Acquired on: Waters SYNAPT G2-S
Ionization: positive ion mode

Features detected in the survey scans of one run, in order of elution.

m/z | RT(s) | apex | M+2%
140.071 | 100 | 3.2e3 | -
134.061 | 100 | 3.1e3 | -
211.144 | 100 | 3.0e3 | -
247.108 | 100 | 2.7e3 | -
177.112 | 100 | 2.7e3 | -
123.044 | 100 | 2.6e3 | -
241.155 | 100 | 2.3e3 | -
255.066 | 100 | 2.1e3 | -
303.098 | 100 | 1.5e3 | -
359.132 | 100 | 1.3e3 | -
181.134 | 100 | 1.0e3 | -
102.014 | 100 | 6.3e2 | -
426.198 | 101 | 7.5e3 | -
152.071 | 101 | 4.9e3 | -
110.060 | 101 | 3.8e3 | -
207.113 | 101 | 2.9e3 | -
196.170 | 101 | 2.5e3 | -
168.102 | 101 | 1.8e3 | -
148.041 | 101 | 8.1e2 | -
271.060 | 102 | 7.6e3 | -
244.154 | 102 | 6.9e3 | -
246.075 | 102 | 5.7e3 | -
338.135 | 102 | 2.2e3 | -
126.022 | 102 | 1.6e3 | -
193.122 | 102 | 9.8e2 | -
109.065 | 102 | 7.1e2 | -
210.113 | 103 | 6.4e3 | -
585.288 | 103 | 4.8e3 | -
144.066 | 103 | 4.0e3 | -
121.065 | 103 | 3.1e3 | -
401.238 | 103 | 2.6e3 | -
181.086 | 104 | 6.6e3 | -
159.029 | 104 | 6.4e3 | -
241.107 | 104 | 5.8e3 | -
154.087 | 104 | 5.6e3 | -
116.050 | 104 | 4.1e3 | -
192.078 | 104 | 3.9e3 | -
449.108 | 104 | 3.2e3 | -
272.095 | 104 | 2.6e3 | -
283.113 | 104 | 1.8e3 | -
